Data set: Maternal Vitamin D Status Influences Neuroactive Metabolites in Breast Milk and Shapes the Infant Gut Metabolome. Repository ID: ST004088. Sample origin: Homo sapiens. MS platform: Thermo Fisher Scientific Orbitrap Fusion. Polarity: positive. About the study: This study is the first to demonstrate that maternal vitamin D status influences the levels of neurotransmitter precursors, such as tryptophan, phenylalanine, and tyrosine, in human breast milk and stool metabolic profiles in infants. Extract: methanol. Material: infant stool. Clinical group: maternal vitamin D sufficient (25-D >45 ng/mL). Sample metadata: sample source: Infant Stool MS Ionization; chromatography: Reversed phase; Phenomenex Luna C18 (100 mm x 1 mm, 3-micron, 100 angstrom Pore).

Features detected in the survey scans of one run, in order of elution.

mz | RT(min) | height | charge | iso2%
627.3012 | 12.73 | 2.4e4 | - | -
419.2156 | 12.73 | 2.2e4 | - | -
126.0914 | 12.74 | 5.7e4 | - | -
201.1122 | 12.74 | 4.3e4 | - | -
546.2554 | 12.74 | 2.9e4 | - | -
554.2701 | 12.74 | 2.7e4 | 1 | 31
325.1663 | 12.75 | 3.4e4 | - | -
422.0768 | 12.75 | 2.5e4 | - | -
457.2077 | 12.76 | 1.2e5 | 1 | -
212.1281 | 12.76 | 1.1e5 | 1 | -
201.5705 | 12.76 | 3.6e4 | - | -
450.1945 | 12.76 | 2.2e4 | - | -
418.2123 | 12.78 | 7.9e4 | - | -
377.2273 | 12.78 | 3.4e4 | 2 | -
174.0550 | 12.78 | 3.1e4 | - | -
429.2691 | 12.79 | 4.8e4 | - | -
321.1445 | 12.79 | 4.1e4 | 1 | -
181.0972 | 12.79 | 4.1e4 | - | -
474.3268 | 12.79 | 3.0e4 | - | -
355.1499 | 12.79 | 2.7e4 | - | -
446.2956 | 12.80 | 5.4e4 | 1 | -
495.1605 | 12.81 | 6.3e4 | - | -
251.1026 | 12.81 | 2.4e4 | - | -
399.2587 | 12.81 | 4.8e4 | 1 | -
416.2852 | 12.81 | 4.8e4 | - | -
533.3579 | 12.84 | 3.7e4 | - | -
174.1125 | 12.85 | 1.3e5 | 1 | -
444.3163 | 12.85 | 2.8e4 | - | -
635.3837 | 12.86 | 6.8e4 | 1 | -
296.1128 | 12.86 | 4.7e4 | - | -
534.3478 | 12.86 | 2.2e4 | - | -
156.1019 | 12.87 | 3.3e4 | - | -
318.1961 | 12.88 | 1.4e5 | 2 | -
282.1019 | 12.88 | 7.5e4 | 1 | -
517.3212 | 12.88 | 2.4e4 | - | -
254.1586 | 12.89 | 4.4e4 | - | -
337.1393 | 12.89 | 4.1e4 | 1 | -
363.2538 | 12.89 | 2.7e4 | - | -
399.2405 | 12.90 | 4.5e4 | 2 | -
443.6769 | 12.90 | 2.2e4 | 2 | -
444.2047 | 12.91 | 3.0e4 | 1 | -
360.2067 | 12.91 | 2.5e4 | - | -
434.2157 | 12.94 | 1.2e5 | 2 | -
565.2610 | 12.94 | 9.5e4 | 1 | -
269.0344 | 12.95 | 2.3e4 | - | -
264.1264 | 12.95 | 7.4e4 | 1 | -
470.2605 | 12.97 | 6.7e4 | 1 | -
286.1761 | 12.97 | 4.6e4 | 1 | -
473.2952 | 12.97 | 4.2e4 | - | -
231.1376 | 12.98 | 1.5e5 | 2 | -
270.0422 | 12.98 | 2.5e4 | - | -
357.2359 | 12.98 | 2.3e4 | - | -
348.7225 | 12.99 | 5.9e4 | 2 | -
591.2793 | 12.99 | 2.4e4 | - | -
340.2092 | 13.00 | 1.6e5 | 2 | -
490.3218 | 13.00 | 5.2e4 | - | -
518.3531 | 13.00 | 3.5e4 | 1 | -
385.2669 | 13.00 | 3.1e4 | - | -
362.7382 | 13.00 | 2.4e4 | 2 | -
422.2436 | 13.00 | 2.4e4 | - | -
443.2847 | 13.01 | 3.8e4 | 1 | -
416.3005 | 13.01 | 2.9e4 | - | -
421.2536 | 13.02 | 5.8e4 | 2 | -
460.3113 | 13.02 | 4.7e4 | - | -
196.0968 | 13.02 | 3.1e4 | - | -
325.2220 | 13.02 | 2.6e4 | - | -
488.3426 | 13.02 | 2.3e4 | - | -
438.2802 | 13.02 | 2.2e4 | - | -
591.3596 | 13.04 | 6.1e4 | - | -
429.7668 | 13.04 | 2.7e4 | 2 | -
479.2417 | 13.04 | 2.2e4 | - | -
505.2938 | 13.05 | 1.2e5 | 1 | -
129.0546 | 13.05 | 8.3e4 | - | -
343.1315 | 13.05 | 5.0e4 | - | -
433.1966 | 13.05 | 4.2e4 | 1 | -
350.1631 | 13.05 | 4.0e4 | 1 | -
332.1889 | 13.05 | 3.2e4 | - | -
244.6375 | 13.06 | 1.0e5 | 2 | -
535.3738 | 13.06 | 8.7e4 | 1 | -
254.1486 | 13.06 | 6.6e4 | 2 | -
609.3271 | 13.06 | 3.2e4 | 1 | -
208.6269 | 13.06 | 1.2e5 | 2 | -
185.0808 | 13.06 | 5.5e4 | - | -
139.0754 | 13.06 | 4.7e4 | - | -
410.1742 | 13.06 | 3.3e4 | - | -
274.1649 | 13.06 | 2.7e4 | - | -
589.3011 | 13.07 | 1.3e5 | 1 | -
323.1216 | 13.07 | 1.0e5 | - | -
418.2620 | 13.07 | 5.4e4 | 1 | -
384.2744 | 13.07 | 3.0e4 | - | -
179.0637 | 13.08 | 1.6e5 | 1 | 5
443.2667 | 13.08 | 6.7e4 | - | -
617.7718 | 13.08 | 3.2e4 | 2 | -
147.8304 | 13.09 | 7.1e4 | - | -
592.2899 | 13.09 | 5.3e4 | - | -
304.1736 | 13.09 | 3.8e4 | - | -
148.0792 | 13.09 | 3.0e4 | - | -
371.2963 | 13.09 | 2.8e4 | - | -
344.6357 | 13.09 | 2.5e4 | - | -
362.2360 | 13.09 | 2.4e4 | - | -
147.8285 | 13.10 | 1.0e5 | - | -
343.1639 | 13.10 | 5.6e4 | 1 | -
324.1225 | 13.10 | 3.5e4 | - | -
148.0811 | 13.10 | 2.3e4 | - | -
301.1546 | 13.10 | 2.2e4 | - | -
315.1359 | 13.11 | 4.7e4 | 2 | -
451.7799 | 13.11 | 3.4e4 | 2 | -
325.1757 | 13.11 | 2.7e4 | - | -
587.3089 | 13.11 | 2.6e4 | - | -
595.3635 | 13.11 | 2.5e4 | - | -
384.7513 | 13.11 | 2.3e4 | - | -
592.3306 | 13.12 | 1.5e5 | - | -
252.1430 | 13.12 | 1.3e5 | 2 | -
591.2796 | 13.12 | 9.1e4 | 1 | -
443.7684 | 13.12 | 3.1e4 | - | -
460.2932 | 13.12 | 2.9e4 | - | -
523.3032 | 13.12 | 2.2e4 | - | -
362.2224 | 13.13 | 1.3e5 | 2 | -
592.2750 | 13.13 | 2.3e4 | - | -
418.2335 | 13.14 | 6.6e4 | 1 | -
370.7356 | 13.14 | 6.4e4 | 2 | -
591.3669 | 13.14 | 4.7e4 | - | -
379.2487 | 13.14 | 3.4e4 | - | -
591.4161 | 13.14 | 2.7e4 | - | -
591.2102 | 13.14 | 2.6e4 | - | -
134.0601 | 13.14 | 2.6e4 | - | -
517.3215 | 13.16 | 5.2e4 | - | -
438.2053 | 13.16 | 4.7e4 | - | -
393.2643 | 13.16 | 3.3e4 | 2 | -
288.1264 | 13.16 | 2.8e4 | - | -
548.2898 | 13.16 | 2.4e4 | - | -
319.1652 | 13.16 | 1.5e5 | 1 | -
621.3271 | 13.16 | 7.5e4 | 1 | -
544.3376 | 13.16 | 4.5e4 | - | -
534.3478 | 13.16 | 4.3e4 | 1 | -
259.6252 | 13.16 | 3.7e4 | - | -
504.3375 | 13.16 | 3.4e4 | 1 | -
562.3791 | 13.16 | 3.2e4 | 1 | -
257.1496 | 13.17 | 8.9e4 | - | -
422.1742 | 13.18 | 4.5e4 | - | -
302.1022 | 13.19 | 4.3e4 | 1 | -
243.1376 | 13.19 | 2.8e4 | - | -
487.3109 | 13.19 | 3.4e4 | 2 | -
369.2484 | 13.19 | 2.8e4 | - | -
267.1056 | 13.20 | 8.8e4 | - | -
301.1182 | 13.20 | 7.9e4 | 1 | -
386.2747 | 13.20 | 2.2e4 | - | -
465.2796 | 13.22 | 9.0e4 | 1 | -
248.0917 | 13.22 | 6.3e4 | 1 | -
384.7369 | 13.22 | 4.3e4 | - | -
473.7929 | 13.22 | 4.2e4 | - | -
482.3063 | 13.22 | 3.2e4 | - | -
289.1546 | 13.24 | 2.9e4 | - | -
496.3219 | 13.24 | 2.7e4 | 2 | -
393.2503 | 13.24 | 2.4e4 | - | -
415.2774 | 13.24 | 3.7e4 | 2 | -
279.1802 | 13.24 | 2.2e4 | - | -
401.2618 | 13.26 | 2.9e4 | 2 | -
324.2380 | 13.26 | 2.8e4 | - | -
429.2931 | 13.26 | 2.6e4 | 2 | -
406.0820 | 13.26 | 2.5e4 | - | -
384.2353 | 13.26 | 1.1e5 | 1 | -
442.1461 | 13.26 | 1.1e5 | 1 | -
475.2468 | 13.26 | 9.9e4 | 1 | -
413.1508 | 13.26 | 8.7e4 | 2 | -
392.7486 | 13.26 | 5.6e4 | - | -
465.7813 | 13.26 | 4.3e4 | - | -
280.1742 | 13.26 | 2.4e4 | - | -
496.3075 | 13.29 | 2.2e4 | - | -
578.3738 | 13.31 | 4.2e4 | - | -
453.2229 | 13.31 | 3.5e4 | 1 | -
567.3291 | 13.31 | 2.4e4 | 1 | -
487.2926 | 13.32 | 9.8e4 | 2 | -
481.2574 | 13.32 | 3.5e4 | - | -
504.3191 | 13.32 | 4.4e4 | 2 | -
495.8059 | 13.32 | 4.2e4 | 1 | -
589.3419 | 13.32 | 2.6e4 | 2 | -
253.1183 | 13.33 | 3.9e4 | - | -
518.3347 | 13.33 | 3.5e4 | - | -
378.1942 | 13.33 | 3.1e4 | - | -
267.1590 | 13.33 | 2.4e4 | - | -
495.1606 | 13.34 | 3.5e4 | - | -
437.2904 | 13.34 | 2.6e4 | 2 | -
265.9871 | 13.35 | 7.3e4 | 1 | -
414.7616 | 13.35 | 4.6e4 | - | -
561.3473 | 13.35 | 4.2e4 | 1 | -
548.3635 | 13.35 | 3.5e4 | - | -
386.0445 | 13.35 | 3.4e4 | - | -
217.0184 | 13.35 | 2.9e4 | - | -
305.0429 | 13.35 | 2.6e4 | - | -
606.3277 | 13.35 | 2.5e4 | 1 | -
406.2483 | 13.36 | 8.8e4 | 2 | -
423.2748 | 13.36 | 3.5e4 | - | -
162.0913 | 13.36 | 1.0e5 | 1 | -
262.0160 | 13.36 | 7.2e4 | - | -
190.0862 | 13.36 | 7.2e4 | 1 | -
307.0137 | 13.36 | 5.6e4 | - | -
531.3370 | 13.36 | 3.2e4 | 2 | -
186.0438 | 13.36 | 2.8e4 | - | -
332.0988 | 13.36 | 2.4e4 | - | -
455.1670 | 13.36 | 2.3e4 | - | -
371.3339 | 13.37 | 2.7e4 | - | -
210.1125 | 13.38 | 4.8e4 | - | -
246.1335 | 13.39 | 4.0e4 | - | -
413.2743 | 13.39 | 3.2e4 | - | -
641.3169 | 13.40 | 2.8e4 | 1 | -
509.3057 | 13.41 | 1.2e5 | 2 | -
303.1338 | 13.42 | 1.2e5 | 1 | -
251.1853 | 13.42 | 1.1e5 | 1 | -
304.1178 | 13.42 | 5.6e4 | - | -
526.3322 | 13.42 | 4.6e4 | 2 | -
296.2431 | 13.42 | 3.1e4 | - | -
430.3008 | 13.42 | 3.0e4 | - | -
147.0804 | 13.43 | 9.0e4 | 1 | -
182.0812 | 13.43 | 7.6e4 | 1 | -
179.1066 | 13.43 | 7.6e4 | 1 | -
517.8189 | 13.43 | 5.5e4 | 2 | -
273.1672 | 13.43 | 2.6e4 | - | -
164.0706 | 13.43 | 2.6e4 | - | -
335.1601 | 13.44 | 6.6e4 | 1 | -
540.3479 | 13.44 | 3.7e4 | 2 | -
543.2960 | 13.45 | 4.9e4 | 1 | -
305.1495 | 13.45 | 2.3e4 | - | -
337.1757 | 13.46 | 1.6e5 | 1 | -
436.7746 | 13.46 | 3.7e4 | - | -
464.2176 | 13.46 | 3.6e4 | 1 | -
565.2609 | 13.46 | 8.7e4 | 1 | -
434.2156 | 13.46 | 7.2e4 | 2 | -
428.2614 | 13.47 | 6.2e4 | 2 | -
622.3997 | 13.47 | 3.4e4 | 1 | -
575.3630 | 13.47 | 3.1e4 | - | -
605.3735 | 13.47 | 2.5e4 | - | -
432.2490 | 13.48 | 3.5e4 | - | -
611.3548 | 13.48 | 2.9e4 | - | -
562.8624 | 13.48 | 2.5e4 | - | -
531.3187 | 13.49 | 1.2e5 | 2 | -
547.3043 | 13.49 | 3.4e4 | 1 | -
360.1839 | 13.49 | 3.3e4 | - | -
592.3894 | 13.49 | 3.0e4 | - | -
292.1742 | 13.49 | 2.9e4 | - | -
539.8320 | 13.50 | 5.2e4 | 2 | -
605.2961 | 13.51 | 1.2e5 | 1 | -
548.3453 | 13.51 | 6.2e4 | 2 | -
562.3606 | 13.51 | 4.4e4 | 1 | -
368.2644 | 13.51 | 3.5e4 | - | -
569.3287 | 13.51 | 3.2e4 | - | -
633.3681 | 13.51 | 3.1e4 | 2 | -
323.2063 | 13.51 | 2.9e4 | - | -
532.3218 | 13.51 | 2.5e4 | - | -
466.2332 | 13.52 | 1.4e5 | 1 | -
340.2329 | 13.52 | 2.9e4 | - | -
281.1820 | 13.53 | 4.8e4 | - | -
232.1455 | 13.55 | 1.4e5 | 2 | -
114.0734 | 13.55 | 3.2e4 | - | -
561.8449 | 13.55 | 5.0e4 | 2 | -
450.2744 | 13.55 | 4.5e4 | 2 | -
440.2177 | 13.56 | 9.4e4 | 1 | -
188.1281 | 13.56 | 3.9e4 | - | -
223.6322 | 13.56 | 2.9e4 | - | -
584.3737 | 13.56 | 2.7e4 | 2 | -
553.3318 | 13.57 | 1.3e5 | 2 | -
206.0812 | 13.57 | 9.1e4 | 1 | -
430.2255 | 13.57 | 6.4e4 | 1 | -
587.2857 | 13.57 | 5.5e4 | 1 | -
570.3582 | 13.57 | 4.8e4 | 2 | -
457.3004 | 13.57 | 3.0e4 | - | -
474.3268 | 13.57 | 2.6e4 | - | -
196.0968 | 13.59 | 1.4e5 | 1 | -
371.1447 | 13.59 | 2.4e4 | - | -
301.1182 | 13.60 | 1.5e5 | 1 | -
254.1586 | 13.60 | 1.3e5 | 2 | -
302.1022 | 13.60 | 7.4e4 | - | -
485.3469 | 13.60 | 2.7e4 | - | -
452.3115 | 13.61 | 7.6e4 | 1 | -
543.0371 | 13.61 | 3.6e4 | 1 | 49
128.1070 | 13.62 | 1.1e5 | 1 | -
267.0426 | 13.62 | 6.3e4 | - | -
130.0652 | 13.62 | 3.8e4 | - | -
245.6452 | 13.62 | 2.9e4 | - | -
226.0161 | 13.62 | 2.5e4 | - | -
523.3738 | 13.63 | 3.2e4 | 1 | -
605.3325 | 13.63 | 2.8e4 | 1 | -
472.2873 | 13.63 | 2.4e4 | 2 | -
575.3446 | 13.64 | 1.1e5 | 2 | -
583.8579 | 13.64 | 4.7e4 | 2 | -
511.2831 | 13.64 | 2.5e4 | 1 | -
592.3712 | 13.65 | 4.1e4 | 2 | -
606.3868 | 13.65 | 2.5e4 | 2 | -
195.6356 | 13.66 | 9.8e4 | 2 | -
217.1070 | 13.66 | 2.8e4 | - | -
361.1394 | 13.67 | 6.7e4 | 1 | -
333.0572 | 13.67 | 2.6e4 | - | -
597.3576 | 13.71 | 7.9e4 | 2 | -
235.6322 | 13.71 | 4.8e4 | 2 | -
217.1070 | 13.71 | 4.2e4 | - | -
614.3839 | 13.71 | 4.1e4 | 2 | -
339.1373 | 13.71 | 3.1e4 | - | -
518.3530 | 13.71 | 2.9e4 | 1 | -
347.2170 | 13.71 | 2.7e4 | 2 | -
266.1585 | 13.72 | 8.0e4 | 2 | -
487.2832 | 13.72 | 4.3e4 | 1 | -
605.8709 | 13.72 | 3.5e4 | 2 | -
628.3997 | 13.72 | 2.9e4 | 2 | -
294.1547 | 13.72 | 2.6e4 | - | -
245.1433 | 13.72 | 2.4e4 | - | -
259.1176 | 13.72 | 2.2e4 | - | -
303.1338 | 13.73 | 1.1e5 | 1 | -
322.1859 | 13.73 | 4.5e4 | - | -
277.1281 | 13.73 | 3.9e4 | - | -
412.2903 | 13.73 | 3.2e4 | 1 | -
501.3264 | 13.73 | 2.6e4 | 1 | -
140.1070 | 13.73 | 2.2e4 | - | -
400.2518 | 13.73 | 2.2e4 | - | -
384.2590 | 13.75 | 5.3e4 | 1 | -
298.0968 | 13.75 | 4.5e4 | - | -
367.2327 | 13.75 | 4.1e4 | 1 | -
304.1179 | 13.76 | 8.6e4 | 1 | -
305.1495 | 13.76 | 4.3e4 | - | -
224.1662 | 13.76 | 3.6e4 | 2 | -
627.8836 | 13.76 | 2.8e4 | 2 | -
188.1281 | 13.76 | 2.7e4 | - | -
215.6529 | 13.77 | 3.5e4 | - | -
636.3969 | 13.78 | 3.2e4 | 2 | -
619.3704 | 13.79 | 7.1e4 | 2 | -
312.1441 | 13.79 | 6.4e4 | 1 | -
165.0481 | 13.79 | 4.3e4 | - | -
480.3680 | 13.80 | 3.2e4 | 1 | -
471.1982 | 13.80 | 2.8e4 | 1 | -
335.1601 | 13.81 | 3.0e4 | - | -
117.0699 | 13.84 | 6.1e4 | - | -
562.3789 | 13.84 | 3.4e4 | 1 | -
466.2332 | 13.84 | 3.4e4 | - | -
641.3836 | 13.85 | 4.5e4 | 2 | -
545.3526 | 13.85 | 2.7e4 | - | -
195.1016 | 13.86 | 5.1e4 | - | -
198.1125 | 13.86 | 3.4e4 | - | -
182.0812 | 13.88 | 2.4e4 | - | -
243.0876 | 13.88 | 2.3e4 | - | -
484.2761 | 13.90 | 3.6e4 | 1 | -
509.1761 | 13.91 | 5.7e4 | - | -
411.2587 | 13.91 | 4.9e4 | 1 | -
338.2325 | 13.91 | 3.1e4 | - | -
442.6008 | 13.91 | 2.4e4 | 3 | -
428.2851 | 13.92 | 7.4e4 | 1 | -
267.1339 | 13.92 | 3.6e4 | - | -
456.3164 | 13.92 | 3.6e4 | 1 | -
319.1288 | 13.93 | 7.0e4 | 1 | -
302.1022 | 13.93 | 4.6e4 | 1 | -
195.1492 | 13.94 | 2.2e4 | - | -
457.2762 | 13.95 | 2.9e4 | 3 | -
348.1917 | 13.95 | 2.8e4 | - | -
200.9723 | 13.96 | 3.3e4 | - | -
589.3786 | 13.96 | 2.7e4 | 1 | -
431.7349 | 13.97 | 2.5e4 | 2 | -
389.2685 | 13.97 | 7.9e4 | - | -
407.2791 | 13.97 | 2.8e4 | 1 | -
371.2579 | 13.97 | 2.3e4 | - | -
606.4051 | 13.98 | 2.8e4 | 1 | -
283.0501 | 13.99 | 2.8e4 | - | -
482.3108 | 14.00 | 7.4e4 | - | -
284.0580 | 14.00 | 2.2e4 | - | -
502.2179 | 14.01 | 3.5e4 | - | -
129.0546 | 14.05 | 8.8e4 | - | -
219.1379 | 14.06 | 7.9e4 | 1 | -
439.2280 | 14.06 | 5.3e4 | 2 | -
130.1227 | 14.06 | 1.2e5 | 1 | -
310.2012 | 14.06 | 2.3e4 | - | -
472.3111 | 14.08 | 6.4e4 | 1 | -
426.2670 | 14.08 | 3.4e4 | 1 | -
284.1856 | 14.08 | 3.4e4 | - | -
226.0161 | 14.08 | 3.0e4 | - | -
500.3423 | 14.08 | 2.9e4 | - | -
258.1511 | 14.08 | 1.2e5 | 1 | -
286.1761 | 14.08 | 8.2e4 | 1 | -
362.1996 | 14.08 | 6.8e4 | 1 | -
392.2793 | 14.08 | 5.8e4 | 1 | -
455.2846 | 14.08 | 5.0e4 | - | -
390.7181 | 14.08 | 4.6e4 | - | -
440.7375 | 14.08 | 2.9e4 | - | -
270.1699 | 14.08 | 2.7e4 | - | -
431.1809 | 14.08 | 2.6e4 | 1 | -
296.1855 | 14.08 | 2.3e4 | - | -
196.6434 | 14.10 | 1.2e5 | 2 | -
267.0426 | 14.10 | 8.6e4 | - | -
168.6121 | 14.10 | 8.5e4 | 2 | -
161.6043 | 14.10 | 4.7e4 | 2 | -
312.2168 | 14.10 | 4.7e4 | - | -
154.5965 | 14.10 | 3.4e4 | 2 | -
298.2012 | 14.10 | 3.3e4 | 1 | -
175.6200 | 14.10 | 3.2e4 | - | -
371.3284 | 14.11 | 5.6e4 | - | -
256.1543 | 14.11 | 3.3e4 | - | -
271.1652 | 14.11 | 2.7e4 | - | -
147.5886 | 14.11 | 2.5e4 | - | -
269.0430 | 14.11 | 2.5e4 | - | -
324.2168 | 14.11 | 2.4e4 | - | -
390.2165 | 14.12 | 8.8e4 | 1 | -
258.6528 | 14.12 | 3.5e4 | 2 | -
162.1125 | 14.12 | 3.5e4 | - | -
373.1812 | 14.13 | 3.6e4 | 2 | -
